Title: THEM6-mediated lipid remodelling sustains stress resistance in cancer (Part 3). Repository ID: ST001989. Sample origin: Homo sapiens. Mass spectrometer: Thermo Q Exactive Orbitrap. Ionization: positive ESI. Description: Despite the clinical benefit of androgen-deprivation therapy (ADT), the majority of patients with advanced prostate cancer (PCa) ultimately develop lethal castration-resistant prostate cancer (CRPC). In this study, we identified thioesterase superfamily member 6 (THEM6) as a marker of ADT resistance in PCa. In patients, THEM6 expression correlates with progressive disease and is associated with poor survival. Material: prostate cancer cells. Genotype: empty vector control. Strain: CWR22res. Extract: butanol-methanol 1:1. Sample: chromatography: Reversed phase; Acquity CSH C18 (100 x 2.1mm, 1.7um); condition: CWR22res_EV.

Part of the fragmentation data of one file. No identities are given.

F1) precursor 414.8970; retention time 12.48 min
120.9657[100]
168.9314[2]
218.9428[11]
261.1096[3]

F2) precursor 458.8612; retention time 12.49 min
164.9294[29]
244.8956[12]
262.9061[100]
347.8771[5]

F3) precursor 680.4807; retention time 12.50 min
98.0010[25]
131.9951[23]
337.2280[29]
464.3745[27]
534.1824[31]
551.3237[84]
607.3856[100]
623.4446[25]
663.4471[73]

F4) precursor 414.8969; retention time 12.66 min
120.9657[100]
192.1701[3]
218.9428[14]
381.4707[4]

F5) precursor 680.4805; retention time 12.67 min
64.0947[16]
153.1756[20]
351.8388[24]
453.1058[22]
551.3230[65]
569.7416[22]
607.3876[100]
626.1002[26]
663.4485[61]

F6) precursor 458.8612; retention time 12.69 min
151.0180[3]
164.9296[28]
169.1850[4]
236.9527[4]
244.8952[10]
262.9056[100]
443.0980[4]

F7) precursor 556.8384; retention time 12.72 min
58.0620[4]
87.0108[4]
164.9295[8]
198.8846[4]
244.8950[7]
262.9056[100]
308.0716[5]

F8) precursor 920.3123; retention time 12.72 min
121.0743[36]
225.0428[51]
239.0949[100]
281.0487[38]
299.0597[44]
369.1181[72]

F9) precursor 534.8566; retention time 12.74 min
51.4647[5]
68.7979[6]
77.4213[6]
88.4407[6]
91.2915[8]
121.4680[6]
142.9477[100]
145.2095[6]
168.5156[6]
227.1436[7]
240.9244[94]

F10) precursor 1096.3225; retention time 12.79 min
122.0458[87]
174.8098[88]
194.1873[83]
938.5434[96]
969.4717[100]

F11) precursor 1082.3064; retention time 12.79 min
141.9182[64]
326.9794[72]
659.5386[94]
776.6756[100]

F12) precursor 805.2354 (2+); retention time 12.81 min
138.0098[7]
140.3816[6]
149.0451[8]
167.0547[9]
223.0617[16]
233.1086[9]
242.2618[10]
279.7346[8]
285.0080[22]
297.0803[14]
298.8832[9]
299.0608[51]
300.0249[9]
300.0594[17]
355.0684[100]
356.0695[31]
359.0295[23]
371.1010[30]
372.1017[18]
388.4590[11]
429.0871[26]
438.6016[11]
445.1223[12]
550.5836[12]
555.9644[11]
563.0549[11]
941.5236[12]
1251.3591[13]

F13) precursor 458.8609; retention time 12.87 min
72.0722[3]
164.9295[29]
244.8950[13]
262.9061[100]
376.1425[4]

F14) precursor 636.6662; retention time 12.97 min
63.9224[22]
69.9349[22]
124.1515[21]
268.2989[100]
307.2148[25]
368.3833[40]
527.6178[25]
618.6507[65]
636.6614[58]

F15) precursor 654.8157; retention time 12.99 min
60.1788[5]
67.6016[5]
82.4758[6]
112.7270[6]
125.4303[6]
141.8456[6]
144.4888[6]
194.7616[7]
262.9058[100]
412.1096[7]
425.6325[8]

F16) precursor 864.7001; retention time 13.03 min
67.0098[10]
81.0699[19]
95.1101[11]
196.0730[22]
197.0802[100]
798.8911[14]

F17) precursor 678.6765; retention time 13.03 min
59.9952[10]
183.8536[11]
195.1661[12]
264.2672[73]
292.2995[100]
504.8113[12]
615.0617[11]
660.6598[49]

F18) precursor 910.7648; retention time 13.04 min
65.9264[36]
69.8963[35]
73.0671[46]
83.9107[33]
110.0850[39]
184.0725[100]
277.2397[49]
443.1429[44]
463.9632[43]
507.5976[50]
565.5317[47]

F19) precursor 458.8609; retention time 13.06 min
64.9802[3]
70.9607[3]
70.9726[3]
82.9196[4]
84.9964[3]
164.9294[32]
244.8963[8]
262.9062[100]
313.1687[4]
399.2158[4]
410.3073[4]

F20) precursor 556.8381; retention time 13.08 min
93.0354[5]
101.1030[4]
164.9297[6]
206.7905[5]
233.1263[5]
262.9056[100]
382.3203[5]
446.4839[5]
460.4021[5]
552.7185[5]

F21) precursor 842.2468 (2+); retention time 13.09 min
141.2529[6]
147.9294[7]
162.2676[6]
223.0627[29]
225.0421[14]
228.5715[7]
247.4494[8]
285.0077[24]
299.0608[38]
300.0608[15]
301.0584[8]
302.3652[8]
327.0528[9]
355.0690[100]
355.8767[8]
356.0676[43]
357.0660[21]
359.0282[36]
360.0286[12]
371.0995[21]
429.0891[26]
430.0895[20]
431.0832[12]
445.1218[18]
1636.7751[13]

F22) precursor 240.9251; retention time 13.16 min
52.7546[4]
73.9771[4]
75.3707[4]
83.4456[4]
113.1378[4]
122.4972[5]
142.9478[100]
198.4226[5]
218.6291[4]

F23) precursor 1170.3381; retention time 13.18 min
84.8999[70]
146.8820[65]
155.1473[71]
232.0663[73]
232.1263[71]
307.2310[100]
318.2006[91]

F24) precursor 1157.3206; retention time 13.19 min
99.0962[70]
239.8409[70]
240.2322[72]
240.2568[68]
300.7414[72]
848.0740[100]
968.8649[78]
991.0085[83]
1074.9789[100]

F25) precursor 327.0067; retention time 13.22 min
98.9839[100]
128.0047[5]
174.9916[56]
250.9990[9]

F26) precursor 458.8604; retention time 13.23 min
68.9962[3]
73.9749[3]
142.9486[4]
164.9290[28]
166.0712[4]
180.9757[4]
184.8899[4]
244.8956[9]
262.9059[100]

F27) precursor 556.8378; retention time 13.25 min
120.0689[5]
154.0934[4]
164.9289[8]
262.9061[100]
360.8750[5]

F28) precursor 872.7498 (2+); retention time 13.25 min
151.8643[7]
153.0979[8]
175.5012[10]
203.1831[9]
344.8393[11]
382.8645[100]
408.0683[14]
458.9447[16]
462.6823[15]
480.8437[33]
551.4100[19]
857.5543[16]
1352.1893[18]

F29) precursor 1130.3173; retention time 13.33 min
107.8679[32]
141.1169[32]
160.8722[35]
225.0421[43]
239.0938[86]
240.0969[43]
299.0606[41]
355.0684[100]
500.2594[42]
520.6832[36]
883.5141[43]
1095.0333[49]

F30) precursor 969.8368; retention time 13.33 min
127.0609[6]
131.1225[6]
135.8874[7]
150.0927[7]
180.8910[7]
184.0722[100]
184.1549[7]
196.9228[6]
240.0128[6]
299.1099[7]
366.4134[7]
462.8107[8]
783.0287[7]

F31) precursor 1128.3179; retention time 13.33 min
152.9667[26]
239.0933[41]
281.8477[30]
299.0586[38]
324.3101[24]
348.0522[27]
355.0685[100]
359.0257[27]
367.2661[28]
429.0874[45]
535.3398[30]
590.4529[32]
613.3674[30]
697.3236[27]
942.3484[30]
1033.2528[35]

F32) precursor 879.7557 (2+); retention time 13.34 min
166.2991[10]
244.6754[13]
285.0096[31]
298.4654[17]
299.0592[31]
355.0679[100]
356.0700[42]
357.0663[34]
359.0280[33]
371.0990[21]
372.1007[17]
373.0980[18]
421.0056[19]
429.0901[24]
430.0880[23]
503.5403[17]
590.1104[17]
1045.2334[27]
1254.4945[24]
1454.2568[23]
1566.0961[23]
1631.7726[22]
1676.5323[30]

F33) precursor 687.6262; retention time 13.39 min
108.0225[9]
350.9510[10]
511.4685[11]
557.8602[11]
687.6248[100]

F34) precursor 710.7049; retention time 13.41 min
220.0010[79]
263.9252[100]
297.1074[91]
385.6747[85]
612.8159[94]

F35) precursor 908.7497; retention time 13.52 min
83.1111[80]
110.9757[91]
227.0096[96]
378.7025[100]

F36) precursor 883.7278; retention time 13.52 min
70.0740[34]
197.0805[100]
198.0830[56]
232.7689[49]
309.8674[46]
750.3854[55]
781.7258[47]

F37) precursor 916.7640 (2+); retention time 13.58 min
127.3547[6]
173.3847[9]
223.0620[23]
263.7787[11]
285.0094[16]
286.0084[12]
299.0612[46]
300.0623[17]
329.1052[12]
343.1337[15]
355.0683[100]
356.0692[58]
357.0685[23]
359.0288[51]
360.0294[18]
371.1007[27]
372.1011[15]
382.0088[12]
429.0892[26]
430.0874[17]
445.1240[21]
447.1044[11]
524.8074[18]
1358.4866[15]
1485.3801[16]
1780.2999[19]

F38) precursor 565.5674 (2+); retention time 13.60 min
102.7523[6]
113.4476[6]
115.6205[6]
137.3868[6]
141.8811[6]
150.4734[6]
221.3382[6]
268.2986[10]
312.2885[9]
338.3048[12]
565.5651[100]
781.7132[7]

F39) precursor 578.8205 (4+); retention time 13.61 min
162.9630[5]
169.8592[5]
180.8150[5]
187.8282[6]
258.5818[8]
284.8880[19]
382.8645[100]
418.5643[7]
1481.7983[13]
1833.5037[11]
1882.8173[10]
2264.9827[12]

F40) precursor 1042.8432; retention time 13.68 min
184.0727[100]
548.8810[5]
743.0122[6]
790.0740[6]
902.4148[6]

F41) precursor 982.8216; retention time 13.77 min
108.1202[10]
184.0727[100]
271.9448[9]
580.4413[9]
583.8200[10]
728.8326[11]
901.8379[10]

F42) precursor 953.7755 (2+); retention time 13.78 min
145.6446[8]
149.0442[10]
223.0616[16]
281.0470[16]
284.2929[11]
285.0099[26]
299.0604[39]
300.0626[13]
355.0683[100]
356.0694[41]
359.0276[42]
371.0979[23]
429.0872[22]
430.0860[14]
448.2026[15]
467.2281[15]
556.1511[14]
770.5516[15]
1220.0901[17]
1269.4443[22]

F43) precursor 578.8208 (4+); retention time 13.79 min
236.9380[5]
284.8874[23]
311.1848[6]
364.8563[7]
382.8190[7]
382.8655[100]
530.4601[7]
728.2905[8]
987.8840[8]
1004.9200[8]

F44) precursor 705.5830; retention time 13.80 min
56.0562[11]
102.0035[10]
136.0067[10]
168.1158[10]
181.0052[12]
223.1265[13]
399.4570[14]
696.2793[13]
705.5790[100]

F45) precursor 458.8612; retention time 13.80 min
56.0177[3]
164.9296[35]
244.8951[9]
262.9059[100]

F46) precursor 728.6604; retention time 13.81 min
246.1413[91]
285.0766[100]
323.7168[93]
401.3735[99]

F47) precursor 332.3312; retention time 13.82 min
53.0583[2]
91.0541[5]
149.0593[31]
249.0129[3]
324.1884[3]
332.3299[100]

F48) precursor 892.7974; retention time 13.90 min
101.0719[39]
106.0396[42]
115.9587[46]
131.0394[45]
229.9662[55]
236.9218[46]
465.3804[47]
575.4965[61]
577.5118[100]
732.9478[54]

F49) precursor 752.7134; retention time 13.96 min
100.9400[17]
137.1171[22]
137.1280[21]
203.9515[21]
262.9058[100]
339.2870[76]
360.8799[31]
453.4280[68]
636.5054[25]
717.6656[70]
736.6696[26]

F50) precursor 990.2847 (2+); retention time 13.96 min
144.0878[7]
193.5248[8]
201.5912[8]
223.0638[15]
234.9352[8]
239.0953[10]
255.0303[10]
285.0099[30]
299.0610[49]
328.2695[12]
355.0683[100]
356.0713[45]
357.0702[14]
359.0266[44]
371.1003[30]
372.0994[11]
429.0881[40]
430.0883[19]
675.6416[14]
1195.7993[15]

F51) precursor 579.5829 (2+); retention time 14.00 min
91.2947[4]
102.2445[4]
268.3000[13]
338.3050[9]
340.3207[11]
396.3772[6]
432.6681[5]
459.1427[5]
467.7595[5]
570.5750[7]
579.5812[100]
